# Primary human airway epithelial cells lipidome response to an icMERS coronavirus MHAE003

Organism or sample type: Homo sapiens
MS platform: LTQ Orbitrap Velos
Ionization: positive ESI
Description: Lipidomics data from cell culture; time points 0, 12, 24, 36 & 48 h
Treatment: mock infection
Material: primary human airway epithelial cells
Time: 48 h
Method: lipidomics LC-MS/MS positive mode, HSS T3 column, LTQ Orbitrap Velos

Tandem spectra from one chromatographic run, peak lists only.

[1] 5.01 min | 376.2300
# mz|I(rel)
97.1277|8
109.1173|9
112.9716|8
123.0631|17
155.1232|19
157.1420|14
169.1414|12
179.1686|9
181.1326|12
195.2040|11
213.2000|8
215.1484|9
223.1317|15
255.2854|12
263.2377|11
301.1993|8
313.2027|14
331.2780|16
341.2583|100
357.2934|9
358.2846|63
359.2919|74

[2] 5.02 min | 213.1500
# mz|I(rel)
109.0700|3
113.0623|4
123.1242|4
127.1103|6
135.1318|4
137.0507|4
138.1068|11
139.0869|9
141.1193|2
149.1135|7
151.1681|5
153.0839|42
155.0696|14
157.1363|10
167.1037|27
168.1928|17
169.1589|3
177.2113|9
181.1374|5
185.1685|100
195.0997|99
196.1863|8

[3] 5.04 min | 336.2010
# mz|I(rel)
83.1096|7
97.1138|13
99.1090|8
101.0806|8
111.1065|8
113.0623|9
115.1159|8
123.0407|12
125.1009|6
140.1795|8
141.1482|5
167.0968|5
169.1491|5
236.1581|11
245.0358|10
251.1068|6
260.1993|6
276.3022|6
278.2718|7
301.2271|21
318.1970|100
319.1174|36

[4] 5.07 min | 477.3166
# mz|I(rel)
195.0770|17
197.1267|18
211.1107|23
213.0942|17
255.1335|54
269.2069|40
271.0752|67
285.1895|30
313.1259|21
327.2677|19
329.1459|52
345.2113|40
383.3451|23
385.2309|20
401.3015|18
402.2769|20
403.2219|100
419.3278|17
443.2505|21
445.1516|33
459.2481|51
460.3394|29

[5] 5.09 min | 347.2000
# mz|I(rel)
173.1818|6
177.1206|8
219.1573|8
234.1795|17
235.1905|7
242.1023|21
250.2293|13
253.1011|6
255.2368|6
270.1928|57
271.2488|8
273.2427|12
287.2514|15
289.2730|18
290.2272|8
301.3662|16
304.3542|17
311.1935|21
312.2769|6
315.1822|59
329.2074|100
330.2233|34

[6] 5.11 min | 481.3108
# mz|I(rel)
99.1010|3
115.0998|2
123.1266|8
137.0589|3
157.0520|25
215.1246|8
237.2305|3
273.2324|3
291.1910|4
295.2827|3
353.2854|10
369.2281|30
371.3736|3
387.2616|64
405.3057|100
407.3591|2
421.4406|4
423.3457|63
449.3329|4
463.4402|20
464.3361|4
472.1730|3

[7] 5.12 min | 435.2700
# mz|I(rel)
91.9446|5
103.0387|19
106.9074|8
137.0570|9
143.1174|100
155.1169|9
188.1628|5
195.0976|11
209.1526|6
211.0917|9
221.1505|31
233.1492|29
246.1388|5
250.9995|6
255.1198|8
281.1839|12
293.1828|35
308.2228|5
327.9196|5
356.9450|5
369.3274|5
417.2705|7

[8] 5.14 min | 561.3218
# mz|I(rel)
180.9979|10
195.0521|29
197.1480|7
239.1672|16
253.1698|61
255.2478|13
297.1141|18
311.1391|81
313.2088|10
355.2940|13
369.2307|80
371.3011|10
383.1535|8
423.3430|15
427.3017|51
429.1581|43
441.3016|34
469.3343|8
487.2565|100
501.3383|19
543.2814|13
544.3854|8

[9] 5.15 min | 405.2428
# mz|I(rel)
139.0402|7
255.1600|9
271.2209|8
292.2409|38
293.2013|7
316.2129|6
329.3023|8
330.3568|8
331.2909|18
341.1231|7
342.3264|7
345.2883|14
347.3592|27
348.2487|8
349.2825|8
359.3702|7
369.3716|9
370.3448|9
373.3221|12
386.6628|21
387.3336|100
388.2488|28

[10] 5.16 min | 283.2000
# mz|I(rel)
74.0833|3
118.9909|5
123.0579|3
137.0489|3
138.0618|6
139.0967|3
140.0817|4
156.2002|4
169.0252|4
177.0807|4
195.0974|5
207.0758|28
209.0586|4
219.1153|3
223.1342|8
225.0990|7
237.1215|12
247.1947|10
251.1530|16
255.1500|3
265.1525|100
266.1992|3

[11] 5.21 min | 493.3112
# mz|I(rel)
195.1172|16
245.1019|13
255.2348|23
267.2014|19
269.1891|13
285.2120|24
287.2395|16
329.2310|14
343.2491|12
345.1577|18
365.3721|12
380.4500|21
399.3241|32
405.3124|16
417.2348|33
419.2093|34
433.4119|13
435.4013|100
459.3285|20
461.3065|31
475.4456|75
476.3578|23

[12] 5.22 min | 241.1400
# mz|I(rel)
99.0772|3
111.0822|16
113.0958|3
123.1272|2
138.0534|2
140.1619|4
141.1573|2
163.0915|3
168.1111|3
181.0988|5
183.2224|2
195.1365|8
205.0834|11
209.1638|4
213.1319|3
223.1022|100
224.0939|6

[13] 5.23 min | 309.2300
# mz|I(rel)
59.0403|9
101.1244|5
115.1147|5
117.0794|64
123.0402|10
137.1106|7
165.1176|6
175.0910|100
181.1312|5
193.2377|24
221.0960|9
233.1390|43
235.2384|6
237.2873|5
249.2209|9
251.1819|50
252.1538|6
263.2342|11
267.2287|11
273.1956|14
291.2122|97
292.2155|8

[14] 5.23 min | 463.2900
# mz|I(rel)
123.1169|17
171.1040|22
197.1479|15
255.1171|18
256.2423|16
269.2409|15
292.2670|24
305.1667|16
329.2954|14
331.2967|19
369.2010|38
387.3505|29
388.3702|18
389.2876|27
401.2809|24
403.3094|24
405.2661|80
427.3430|18
431.2399|61
444.4405|20
445.3926|100
446.2084|70

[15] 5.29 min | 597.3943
# mz|I(rel)
123.0227|12
137.0730|6
157.0475|6
181.0091|19
215.1283|44
237.2049|5
239.1575|12
255.1415|13
273.1272|32
291.1638|7
313.2143|5
467.2162|5
469.2675|7
485.3902|10
503.3502|80
521.3033|100
523.4234|7
537.4188|6
539.3144|30
565.5060|7
579.4749|16
580.4725|5

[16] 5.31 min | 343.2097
# mz|I(rel)
123.0393|12
137.0554|16
181.1599|11
183.1094|14
195.1406|26
197.1047|19
209.2629|25
211.0993|18
239.1924|27
240.2626|11
243.1665|19
253.2581|10
255.2020|64
267.2271|28
269.2256|36
283.2129|25
297.3236|20
307.2768|15
311.2644|40
313.2595|25
325.3315|100
326.3416|17

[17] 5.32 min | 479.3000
# mz|I(rel)
154.9518|10
251.0581|26
271.0885|11
329.1619|10
349.2605|11
366.3433|25
367.3382|18
385.2824|25
403.2462|66
404.2315|9
405.3183|19
419.3109|24
421.2584|70
422.3518|10
433.3223|9
444.3159|16
447.2946|23
451.4503|13
460.3846|20
461.3243|100
462.2774|26
470.4666|9

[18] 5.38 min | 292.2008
# mz|I(rel)
115.0530|4
131.1038|2
164.1557|2
209.1797|20
219.1548|2
221.1892|100
222.1496|33
232.2054|4
233.1347|3
234.1682|5
243.2246|2
246.2151|3
256.2854|3
257.1765|4
260.2450|3
273.2456|4
274.2173|36
275.2092|11

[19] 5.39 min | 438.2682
# mz|I(rel)
97.0728|12
111.0625|11
113.0931|10
123.1593|17
130.9863|7
266.3195|11
284.2299|7
364.4137|14
365.3766|7
378.3536|18
379.3800|9
380.3979|17
381.2093|10
385.3155|14
402.3567|11
403.3535|51
404.4853|7
406.3308|16
408.3246|8
420.4501|100
421.2985|34
423.3973|8

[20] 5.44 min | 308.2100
# mz|I(rel)
99.0751|6
123.1355|4
155.2003|6
178.0928|4
180.1992|10
207.0951|5
208.0993|7
232.2592|3
233.1729|4
248.2248|7
249.1598|4
250.1242|14
252.2065|4
262.2132|4
265.2906|4
266.2511|3
272.1921|7
273.2475|4
276.2800|6
278.2699|4
290.2030|100
291.2742|13

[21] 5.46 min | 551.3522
# mz|I(rel)
123.0761|21
195.1176|21
211.1631|22
269.1578|26
271.1901|21
343.2116|24
345.1226|32
359.2811|22
403.1650|21
419.3305|25
423.2471|46
439.3942|24
457.3861|35
475.3421|56
477.3511|74
491.4295|25
493.3986|92
517.4147|40
519.3339|50
532.7776|30
533.4523|100
534.3999|25

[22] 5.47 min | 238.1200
# mz|I(rel)
98.0963|17
151.0724|2
156.1379|100
180.0779|16
238.1198|38

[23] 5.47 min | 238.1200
# mz|I(rel)
139.1650|4
156.1533|100
166.1329|5
178.0888|6
179.0894|4
180.0763|21
181.1974|3
195.2059|3
219.1441|10
220.1464|19
220.9752|3

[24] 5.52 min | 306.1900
# mz|I(rel)
157.1221|58
246.1538|47
288.1557|100
288.1903|68
288.2462|55
289.2280|100

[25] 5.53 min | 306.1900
# mz|I(rel)
149.0946|6
177.1297|9
192.1614|4
207.2541|4
216.2308|8
222.0295|4
236.2166|4
243.1712|4
246.1399|11
248.2116|8
259.2725|4
260.1643|6
261.1761|5
262.2366|8
264.2076|13
270.2182|5
274.2434|14
278.2180|8
288.1932|100
289.2485|34
291.2240|6
297.7222|4

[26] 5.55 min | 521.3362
# mz|I(rel)
123.0959|7
181.1158|5
197.1306|7
215.1239|8
255.0858|8
295.2986|10
315.2679|5
329.2901|4
339.2354|24
389.2553|5
409.2990|6
427.2995|17
445.3485|21
447.3026|9
461.3367|6
463.3129|13
485.4282|100
486.3378|5
487.4713|5
489.3272|34
503.4133|27
504.3946|14

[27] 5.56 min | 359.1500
# mz|I(rel)
81.0269|3
91.0482|25
97.0257|13
105.0364|5
109.0374|4
123.0711|3
126.9868|29
129.0111|3
144.9706|16
189.0736|2
195.0913|3
201.0186|4
219.0489|9
231.0769|9
249.0733|38
251.0944|100
267.0783|50
341.1623|51
342.1535|4

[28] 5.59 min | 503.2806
# mz|I(rel)
181.1234|12
195.0686|40
197.0991|6
237.2043|6
239.0919|15
253.1591|52
255.0803|16
295.2586|7
297.1720|13
307.2358|6
311.1998|60
313.2090|17
325.1432|7
355.2991|8
369.3021|24
371.2055|56
383.3796|9
387.2145|8
429.2735|100
443.3458|72
471.2967|10
485.3629|12

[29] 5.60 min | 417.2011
# mz|I(rel)
181.1736|8
197.0196|10
213.1942|10
227.1609|9
229.1417|7
265.1261|27
281.0635|18
283.2564|18
287.2264|8
329.2025|34
343.2962|11
357.3216|8
359.2891|17
371.2567|11
381.3776|10
382.4085|11
383.2935|7
384.3662|7
385.2181|20
398.3534|24
399.3065|100
400.2643|23

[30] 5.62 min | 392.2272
# mz|I(rel)
97.0474|14
99.0462|14
101.0889|9
113.0608|24
123.0723|16
127.0793|11
143.0685|15
153.1158|11
157.1426|10
171.0538|12
290.3493|10
292.2124|55
293.2084|24
329.2526|20
332.3101|10
334.2038|15
341.1949|17
357.2252|36
360.2760|11
373.3792|17
374.2744|100
375.2291|70
